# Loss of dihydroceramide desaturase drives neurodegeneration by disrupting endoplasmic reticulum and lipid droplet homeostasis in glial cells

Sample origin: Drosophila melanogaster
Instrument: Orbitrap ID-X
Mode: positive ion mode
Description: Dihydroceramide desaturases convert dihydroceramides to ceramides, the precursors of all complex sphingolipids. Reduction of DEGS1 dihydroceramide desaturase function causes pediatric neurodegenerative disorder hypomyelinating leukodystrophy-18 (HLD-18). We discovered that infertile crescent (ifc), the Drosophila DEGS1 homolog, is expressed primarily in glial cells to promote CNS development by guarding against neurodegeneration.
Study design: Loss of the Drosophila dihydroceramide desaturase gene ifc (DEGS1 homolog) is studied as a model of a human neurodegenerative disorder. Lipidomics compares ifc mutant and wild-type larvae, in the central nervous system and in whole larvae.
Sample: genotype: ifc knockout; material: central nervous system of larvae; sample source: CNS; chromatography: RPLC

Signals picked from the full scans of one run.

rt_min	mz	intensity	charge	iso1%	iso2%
1.49	504.348	4.3e4	-	-	-
1.52	305.136	2.5e5	1	13	-
1.52	349.162	9.9e4	-	-	-
1.52	349.214	4.9e4	-	-	-
1.52	526.863	2.7e5	-	-	-
1.52	243.120	1.7e5	-	-	-
1.52	300.199	1.6e5	2	53	-
1.52	267.180	1.5e5	1	15	-
1.52	328.233	1.4e5	1	13	-
1.52	555.364	1.3e5	1	32	-
1.52	245.136	1.1e5	1	15	-
1.52	253.165	9.0e4	1	13	-
1.52	351.243	8.3e4	-	-	-
1.52	287.147	8.0e4	1	13	-
1.52	235.098	7.9e4	-	-	-
1.52	259.115	6.6e4	-	-	-
1.52	333.188	6.6e4	1	19	-
1.52	282.191	5.0e4	-	-	-
1.52	289.105	4.9e4	-	-	-
1.52	434.780	4.2e4	2	68	-
1.55	312.238	1.1e5	1	14	-
1.55	273.131	9.0e4	1	17	-
1.55	416.228	8.8e4	1	21	-
1.55	351.578	5.7e4	3	45	-
1.55	298.222	5.4e4	1	20	-
1.55	524.262	5.4e4	-	-	-
1.55	223.154	5.2e4	-	-	-
1.55	567.364	4.4e4	1	34	-
1.55	1051.715	6.8e4	1	69	28
1.55	259.152	5.0e4	-	-	-
1.55	460.254	4.9e4	1	23	-
1.56	635.367	4.1e4	1	52	30
1.57	238.201	5.4e4	-	-	-
1.57	358.259	4.8e4	-	-	-
1.57	268.175	4.7e4	-	-	-
1.59	398.788	6.8e4	1	14	-
1.59	330.200	4.2e4	-	-	-
1.60	362.876	1.9e5	-	-	-
1.60	340.894	1.1e5	-	-	-
1.60	456.837	8.1e4	-	-	-
